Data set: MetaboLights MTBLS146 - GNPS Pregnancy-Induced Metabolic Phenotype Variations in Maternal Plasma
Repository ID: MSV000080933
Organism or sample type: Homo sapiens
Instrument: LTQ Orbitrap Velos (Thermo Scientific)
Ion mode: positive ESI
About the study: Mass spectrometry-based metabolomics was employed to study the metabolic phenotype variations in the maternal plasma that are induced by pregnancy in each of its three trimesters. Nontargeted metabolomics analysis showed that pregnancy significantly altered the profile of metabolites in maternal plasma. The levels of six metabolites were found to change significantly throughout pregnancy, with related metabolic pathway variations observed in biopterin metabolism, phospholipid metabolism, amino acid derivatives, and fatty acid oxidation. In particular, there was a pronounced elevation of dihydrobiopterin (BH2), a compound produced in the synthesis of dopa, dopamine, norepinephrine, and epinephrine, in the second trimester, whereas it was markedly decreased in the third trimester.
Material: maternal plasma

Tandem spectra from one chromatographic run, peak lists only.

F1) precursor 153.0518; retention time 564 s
  83.1054   53
  107.1304   144
  111.1131   146
  121.1083   999
  123.0963   31
  125.1046   342
  135.1286   752
  136.0940   26
  139.0648   76

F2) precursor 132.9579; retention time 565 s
  86.0982   89
  87.1232   131
  88.0289   67
  88.9770   999
  90.0216   45
  101.0337   553
  105.0781   186
  115.0496   41

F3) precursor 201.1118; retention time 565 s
  111.0967   248
  129.0419   823
  145.1613   20
  147.0600   62
  155.0306   40
  157.1017   33
  169.0298   82
  171.0222   33
  173.0742   43
  182.2132   22
  183.1070   999

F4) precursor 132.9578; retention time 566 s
  87.0716   117
  88.0294   66
  88.9804   999
  89.9891   29
  97.0378   21
  101.0323   519
  105.0821   187
  115.1134   33

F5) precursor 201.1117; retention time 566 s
  101.1258   38
  111.1180   248
  129.0918   843
  147.0649   48
  155.0724   53
  156.1545   21
  157.0953   29
  159.1104   23
  165.1261   28
  169.0537   62
  171.0470   37
  173.1092   41
  183.0865   999
  183.8984   45

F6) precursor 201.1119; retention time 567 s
  101.1155   37
  111.0670   252
  129.0943   804
  147.0590   58
  155.0072   43
  156.9765   30
  159.0982   21
  165.1709   22
  169.0422   82
  171.0886   34
  173.0952   42
  183.1054   999

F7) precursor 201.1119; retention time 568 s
  101.0784   29
  111.0815   225
  129.0691   783
  147.1072   62
  155.0094   45
  157.0720   20
  169.0289   67
  171.1230   35
  173.1339   33
  183.0799   999

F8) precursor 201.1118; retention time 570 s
  101.1395   36
  111.1448   259
  129.0877   891
  147.1024   70
  155.0603   48
  157.0162   29
  159.1774   21
  165.1395   27
  169.0658   58
  170.9932   40
  173.1148   30
  183.1109   999

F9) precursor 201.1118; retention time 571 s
  111.1013   280
  129.1102   915
  147.0675   86
  155.0709   60
  157.0158   30
  159.0970   20
  165.1654   23
  169.0313   65
  171.0662   30
  173.0896   40
  183.1020   999

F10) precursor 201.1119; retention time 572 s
  101.1185   49
  111.0839   268
  129.0670   873
  144.1653   43
  147.0989   71
  155.0638   51
  157.0005   40
  169.0135   74
  170.9969   35
  173.1651   37
  183.0782   999

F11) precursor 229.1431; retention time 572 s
  111.0616   66
  129.1030   374
  141.1071   46
  147.0487   463
  181.0705   89
  183.0292   33
  187.0773   24
  193.0854   135
  196.9989   43
  199.0481   22
  200.9810   29
  211.1070   999

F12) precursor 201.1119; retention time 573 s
  101.1063   41
  111.0767   271
  129.0414   889
  145.1619   30
  147.0928   69
  155.0176   53
  157.0682   35
  159.1661   24
  165.0883   22
  169.1385   71
  170.9314   47
  173.0392   39
  183.1105   999

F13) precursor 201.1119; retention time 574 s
  101.0950   36
  111.0751   269
  129.0487   865
  147.0917   63
  153.1703   20
  155.0574   50
  157.1243   32
  165.1385   24
  169.0377   61
  171.0899   31
  173.1062   40
  183.0778   999
  184.2041   32
  186.1039   21

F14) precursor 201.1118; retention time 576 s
  101.1216   39
  111.1063   264
  129.0789   898
  147.0947   66
  155.0696   50
  157.0230   25
  165.1275   31
  169.0534   68
  171.1016   31
  173.1676   37
  183.1169   999
  184.1630   43

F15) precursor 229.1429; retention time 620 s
  111.0881   85
  129.1039   413
  141.0997   53
  147.0758   435
  173.1766   24
  183.0949   22
  185.1666   31
  187.1226   34
  193.1561   118
  197.0750   79
  199.1686   22
  201.1342   44
  202.0918   30
  211.1681   999
  212.2057   32

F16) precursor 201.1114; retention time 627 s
  111.1030   269
  129.0916   827
  147.0694   71
  155.1364   33
  157.1511   21
  159.1730   43
  169.0323   71
  173.0550   90
  183.0958   999
  184.0578   20

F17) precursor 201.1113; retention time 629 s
  101.0892   52
  111.0777   249
  129.0540   897
  145.1745   38
  147.0493   65
  153.0685   27
  155.0449   26
  157.1267   30
  159.1363   50
  165.0736   25
  169.0907   77
  173.1642   67
  183.0925   999
  184.1086   30

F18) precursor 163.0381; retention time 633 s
  89.1163   40
  107.0901   113
  121.0079   45
  131.0023   120
  133.0419   999
  134.0321   64
  135.0240   252
  145.0786   66
  149.0674   110

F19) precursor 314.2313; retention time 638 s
  135.1407   116
  153.1397   200
  171.1471   29
  255.2419   999
  296.2182   24

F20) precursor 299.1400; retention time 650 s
  198.0779   66
  211.1144   58
  212.1290   75
  225.1001   65
  226.1430   122
  227.1552   45
  238.1723   66
  239.1642   176
  240.1597   215
  253.1743   69
  254.1986   169
  255.2037   172
  256.1825   68
  257.1812   160
  267.2119   27
  269.2118   46
  271.1979   999
  272.1691   92
  281.2368   113
  282.1676   148
  284.1663   262
  285.1971   24

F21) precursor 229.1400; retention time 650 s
  83.1019   33
  111.0637   56
  119.1537   21
  129.0022   343
  141.0248   39
  147.0808   408
  169.0214   43
  173.1284   35
  183.0278   45
  186.1610   33
  187.1430   65
  193.1207   120
  197.0817   103
  201.0836   55
  211.1251   999
  212.1445   47

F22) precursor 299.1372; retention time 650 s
  198.1406   61
  211.1911   44
  212.1579   71
  225.1701   67
  226.1854   126
  227.1898   60
  238.2059   75
  239.1917   174
  240.2038   219
  241.2596   33
  253.2234   64
  254.2161   156
  255.2629   172
  256.2498   68
  257.2339   178
  269.2647   39
  271.2339   999
  272.2371   106
  281.2499   109
  282.2295   140
  284.2133   269
  285.2560   42

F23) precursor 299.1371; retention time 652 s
  198.1307   62
  211.1339   46
  212.1565   79
  225.1359   62
  226.1420   121
  227.1826   62
  238.1776   68
  239.1516   173
  240.1918   211
  241.2198   32
  253.2305   69
  254.1909   159
  255.2059   171
  256.1732   78
  257.2040   181
  269.1808   40
  271.2104   999
  272.1827   103
  281.1993   131
  282.1958   163
  283.1656   32
  284.2168   279

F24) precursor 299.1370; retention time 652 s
  198.0903   49
  211.1493   66
  212.1585   71
  225.1486   74
  226.1340   130
  227.1461   67
  238.1895   77
  239.1772   203
  240.1534   223
  241.1782   31
  253.1828   57
  254.2061   146
  255.2033   184
  256.1830   64
  257.2102   172
  267.2187   33
  269.2312   46
  271.1987   999
  272.2061   124
  281.2370   127
  282.1815   142
  284.1642   294

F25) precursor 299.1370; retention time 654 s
  198.1163   52
  210.1263   30
  211.1459   57
  212.1335   74
  225.1293   63
  226.1541   114
  227.1619   53
  238.1994   64
  239.1550   190
  240.1841   202
  253.1569   65
  254.1768   170
  255.2090   175
  256.2054   76
  257.1783   190
  269.2061   51
  271.2145   999
  272.2013   108
  281.2060   125
  282.1927   176
  284.1820   281
  285.1772   34

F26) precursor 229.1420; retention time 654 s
  83.1019   63
  111.0807   96
  117.0736   34
  129.1034   298
  145.1634   21
  147.0386   427
  155.1307   26
  159.1841   23
  169.1611   81
  173.2126   61
  179.1737   27
  183.1209   72
  185.0820   36
  187.1934   74
  193.0998   131
  194.2169   28
  197.1174   89
  201.1183   97
  202.1297   36
  211.1249   999
  212.1895   91
  214.2215   63

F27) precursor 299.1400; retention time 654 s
  198.1173   56
  211.1574   57
  212.1878   65
  225.1668   68
  226.2040   123
  227.1698   54
  238.2224   68
  239.1890   181
  240.1980   206
  241.2275   30
  253.2095   69
  254.2273   148
  255.2090   164
  256.2362   73
  257.2217   183
  269.2613   40
  271.2387   999
  272.2209   112
  281.2995   124
  282.2100   160
  284.2310   273
  285.2786   25

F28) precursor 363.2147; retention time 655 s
  121.1148   112
  171.1233   45
  209.1937   45
  223.2114   55
  225.2169   49
  239.2375   40
  241.2442   87
  249.2527   97
  251.2342   70
  263.2701   47
  267.2930   315
  269.3186   139
  279.2735   78
  281.3264   176
  285.3203   81
  291.3120   156
  297.3184   219
  299.3498   69
  309.3211   645
  315.3409   78
  327.3346   999
  345.3441   639

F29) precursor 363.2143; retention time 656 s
  121.1056   105
  163.1718   42
  187.1553   42
  223.1756   55
  225.1700   61
  241.2353   97
  243.2027   43
  249.2629   81
  251.2610   93
  263.2927   44
  267.2785   304
  269.2474   166
  279.2654   89
  281.2490   162
  285.2835   88
  291.2515   182
  297.2821   218
  299.2995   59
  309.3065   672
  315.3073   74
  327.3304   999
  345.3323   628

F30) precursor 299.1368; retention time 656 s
  198.1440   48
  211.1352   51
  212.1843   70
  225.1603   66
  226.1660   104
  227.1757   54
  238.1878   69
  239.1860   173
  240.1830   219
  253.2172   61
  254.1870   143
  255.2068   176
  256.2149   76
  257.1945   156
  267.1945   33
  269.3055   39
  271.2307   999
  272.2159   122
  281.2529   136
  282.2231   185
  284.2045   279
  285.2104   47

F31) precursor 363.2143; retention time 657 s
  121.1215   101
  201.0918   38
  209.1517   38
  223.1809   54
  225.1682   53
  239.1809   52
  241.2620   83
  249.2156   76
  251.2065   78
  263.2279   45
  267.2568   296
  269.2534   141
  279.2565   68
  281.2565   147
  285.2398   66
  291.2430   151
  297.2784   194
  299.2660   61
  309.2749   582
  315.3124   68
  327.2978   999
  345.3010   563

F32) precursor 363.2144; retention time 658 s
  121.1126   112
  147.1452   47
  187.1181   41
  223.1477   63
  225.1642   69
  239.2060   46
  241.2184   91
  249.1750   81
  251.1930   99
  263.2136   58
  267.2643   308
  269.2473   141
  279.2740   102
  281.2436   155
  285.2785   88
  291.2511   183
  297.2630   221
  299.2864   52
  309.2739   621
  315.2641   85
  327.2654   999
  345.2856   615

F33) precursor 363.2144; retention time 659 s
  121.1547   117
  209.2051   43
  223.1985   48
  225.2043   55
  239.2064   40
  241.2411   70
  249.2307   82
  251.2320   82
  263.2862   49
  267.2706   300
  269.2970   154
  279.3037   71
  281.2313   169
  285.2857   75
  291.2723   174
  297.2837   219
  299.3001   61
  309.2733   609
  315.3117   77
  327.3192   999
  344.6510   42
  345.3293   599

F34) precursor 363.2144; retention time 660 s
  121.1257   113
  147.0787   41
  187.1121   39
  209.1853   41
  223.1837   53
  225.1974   47
  241.2338   76
  249.2062   74
  251.2747   80
  263.2769   48
  267.2567   283
  269.2956   161
  279.2812   70
  281.2779   159
  285.2874   71
  291.2752   172
  297.2997   220
  299.3475   70
  309.3066   632
  315.3104   82
  327.3325   999
  345.3536   573

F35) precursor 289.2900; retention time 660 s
  88.1115   265
  89.0737   24
  102.1163   24
  106.0754   999
  107.0849   92
  271.3189   74

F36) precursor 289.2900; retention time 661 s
  88.1014   256
  89.1016   27
  106.1164   999
  107.1105   112
  270.3120   190
  271.3233   99

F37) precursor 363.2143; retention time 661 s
  121.0979   126
  147.0984   45
  209.1773   44
  223.1671   62
  225.1610   46
  239.1945   51
  241.2024   91
  249.1790   82
  251.1794   78
  263.2383   62
  267.2450   291
  269.2404   163
  279.2482   91
  281.2076   159
  285.2369   71
  291.2397   206
  297.2580   244
  299.3125   59
  309.2882   673
  315.2795   74
  327.2504   999
  345.2913   689

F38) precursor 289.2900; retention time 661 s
  88.0873   255
  89.0869   37
  102.1385   24
  106.1057   999
  107.0828   138
  270.3396   159

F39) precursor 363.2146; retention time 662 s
  121.0925   109
  147.1617   51
  209.1397   45
  223.2176   60
  225.1947   47
  241.2383   92
  249.2268   90
  251.2188   93
  263.2635   49
  267.2677   308
  269.2693   149
  279.2747   89
  281.2336   151
  285.2810   67
  291.2856   168
  297.2845   221
  299.2994   62
  309.2905   614
  315.3938   91
  327.3178   999
  345.3101   609
  363.2199   94

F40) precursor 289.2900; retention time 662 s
  88.0993   283
  89.0847   32
  102.1177   28
  106.0938   999
  107.0780   111
  271.3389   132

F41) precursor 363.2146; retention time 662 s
  121.0887   125
  187.1055   40
  223.1837   53
  225.1978   58
  239.2189   45
  241.2289   84
  249.2231   88
  251.2438   93
  263.2578   48
  267.2552   282
  269.2460   174
  279.2516   72
  281.2704   158
  285.2762   68
  291.2813   174
  297.2645   235
  299.2972   67
  309.2479   606
  315.2887   72
  327.2676   999
  327.9435   40
  345.3067   621

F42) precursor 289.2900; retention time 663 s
  88.1248   323
  89.1271   35
  102.1247   87
  106.1349   999
  107.1263   98
  271.3263   286

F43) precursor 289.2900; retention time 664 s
  88.1135   334
  89.0919   25
  102.1327   143
  106.1197   999
  107.1297   69
  271.3413   281

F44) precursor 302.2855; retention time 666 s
  103.0997   44
  104.1164   137
  131.0932   74
  132.1023   450
  141.1378   35
  150.1197   39
  155.1226   55
  158.1469   42
  159.1983   31
  173.0847   120
  176.1750   34
  183.1354   221
  201.1660   999
  202.1509   387
  207.2353   49
  219.1366   41
  220.1855   39
  228.2328   87
  240.2466   138
  241.2743   73
  246.2657   147
  285.2252   699

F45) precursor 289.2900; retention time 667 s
  88.1207   373
  89.1195   47
  102.1351   176
  106.1393   999
  245.3090   39

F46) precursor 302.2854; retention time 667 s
  103.0904   55
  104.1208   167
  115.0971   32
  129.1247   30
  131.1252   112
  132.1250   549
  141.1418   35
  150.1014   43
  155.1588   55
  158.1730   58
  159.1335   34
  173.1553   133
  176.1755   49
  183.1846   228
  201.1762   999
  202.1612   428
  219.2153   37
  220.2299   44
  228.2376   83
  246.2776   183
  284.2724   32
  285.2423   588

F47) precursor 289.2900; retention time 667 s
  89.0820   44
  102.1304   175
  106.1105   999
  107.1093   118
  226.2673   28
  271.3369   582

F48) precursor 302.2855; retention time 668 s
  103.1195   85
  104.1061   244
  115.1264   40
  116.1317   31
  131.1454   154
  132.1151   715
  141.1422   35
  150.1127   59
  158.1861   96
  159.1886   36
  173.1557   123
  176.1610   73
  183.1511   206
  201.1585   999
  202.1516   391
  219.1581   44
  220.1979   42
  228.2434   93
  240.2664   59
  241.3040   38
  246.3015   165
  285.2891   423

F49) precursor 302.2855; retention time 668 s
  90.0312   29
  103.0870   97
  104.1071   283
  115.1397   41
  131.1402   204
  132.0900   809
  141.1069   42
  150.0652   68
  155.1338   41
  158.1387   127
  173.1499   114
  176.1483   79
  183.1215   244
  201.1876   999
  202.1461   416
  219.1846   30
  220.1661   47
  228.2336   102
  240.2546   63
  241.3049   33
  246.2657   176
  285.1924   405

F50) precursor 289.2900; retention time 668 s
  89.1203   31
  102.1418   168
  106.1391   999
  107.1013   84
  271.3307   365

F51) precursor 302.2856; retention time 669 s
  90.0212   35
  103.0873   102
  104.0869   275
  115.1288   37
  131.0909   197
  132.0968   832
  141.0965   43
  150.0859   65
  155.1134   47
  158.1498   116
  159.1144   46
  173.1486   122
  176.1508   101
  183.1366   209
  201.1426   999
  202.1506   479
  219.1128   35
  220.1598   47
  228.2054   101
  240.2594   35
  246.2741   191
  285.2315   306

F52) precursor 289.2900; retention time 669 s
  107.1224   999
  202.2306   45
  227.2560   49
  257.0749   29
  272.2123   54

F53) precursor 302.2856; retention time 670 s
  103.0962   111
  104.0842   260
  115.0966   35
  131.0821   210
  132.0837   837
  141.1119   40
  150.1462   82
  155.0929   51
  158.1208   108
  159.1316   41
  173.0988   138
  176.1474   82
  183.1236   201
  201.1467   999
  202.1178   431
  219.0937   42
  220.1805   51
  228.2086   100
  240.2742   57
  246.2555   170
  284.3014   58
  285.2214   309

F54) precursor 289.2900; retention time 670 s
  88.1036   396
  89.1042   35
  102.1400   207
  106.1138   999
  107.1125   76
  271.3243   449

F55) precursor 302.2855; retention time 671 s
  90.0517   34
  103.1228   108
  104.0850   286
  115.0869   30
  131.1144   203
  132.1084   839
  150.1451   78
  155.1572   59
  158.1690   127
  159.1511   31
  173.1451   133
  176.1320   86
  183.1543   212
  201.1407   999
  202.1583   397
  219.1817   38
  220.2472   52
  228.2196   79
  240.2890   60
  246.3020   185
  284.3177   47
  285.2681   319

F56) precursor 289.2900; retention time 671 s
  88.1237   999
  89.1219   97
  107.1473   243

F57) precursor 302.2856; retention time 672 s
  90.0850   36
  103.1210   99
  104.1035   300
  131.1163   185
  132.1026   864
  141.0984   38
  150.1029   75
  155.1492   61
  158.1433   121
  173.1576   142
  176.1772   106
  183.1709   242
  201.1748   999
  202.1584   454
  219.1265   38
  220.1978   44
  228.2082   88
  240.2749   60
  246.2562   165
  258.3116   35
  284.3549   56
  285.2487   309

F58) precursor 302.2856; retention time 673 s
  90.0807   39
  103.1087   117
  104.0717   312
  115.0785   32
  131.1320   204
  132.0983   887
  141.1805   41
  150.0984   67
  155.1371   48
  158.1714   144
  159.1252   29
  173.1315   115
  176.1993   93
  183.1636   223
  201.1628   999
  202.1747   432
  219.1638   29
  220.1757   36
  228.2373   104
  241.2957   31
  246.2815   176
  285.2657   240

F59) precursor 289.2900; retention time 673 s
  106.1302   999
  107.0999   81
  244.2944   191
  245.2850   28
  271.3181   581

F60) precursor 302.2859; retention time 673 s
  90.0955   35
  103.1321   112
  115.1203   33
  116.1452   24
  131.1391   187
  132.1219   872
  141.1173   49
  150.1153   62
  158.1864   130
  159.1640   35
  173.1698   140
  176.1725   94
  183.1860   206
  201.1871   999
  202.1735   410
  219.2427   27
  241.2755   23
  246.3027   160
  258.2927   30
  285.2922   222

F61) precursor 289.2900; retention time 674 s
  118.1113   999
  119.0597   481
  163.1967   102
  187.2134   194
  189.1661   475
  191.0221   88
  194.9929   87
  203.2043   117
  213.1288   161
  215.2200   274
  225.2324   151
  229.2502   195
  230.2727   207
  242.2844   789
  243.2342   482
  257.2112   326
  259.2970   185
  269.2654   213
  272.2884   176

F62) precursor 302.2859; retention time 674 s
  90.0886   38
  103.1096   111
  104.1005   318
  115.0935   31
  131.1088   195
  132.0966   843
  141.1158   33
  150.0497   66
  155.1414   60
  158.1670   130
  173.1378   154
  176.1521   79
  183.1182   220
  201.1647   999
  202.1377   426
  219.1507   32
  220.1728   47
  228.2744   90
  240.2872   36
  246.2466   168
  284.1938   33
  285.2520   197

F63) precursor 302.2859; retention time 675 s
  90.0622   34
  103.0990   104
  104.1118   309
  116.1194   28
  131.1050   202
  132.1010   885
  141.1807   49
  150.1027   83
  155.1014   45
  158.1365   118
  159.1992   33
  173.1476   123
  176.1620   81
  183.1600   241
  201.1352   999
  202.1635   416
  219.1689   36
  220.2451   41
  228.2449   97
  246.2577   179
  284.2449   34
  285.2578   180
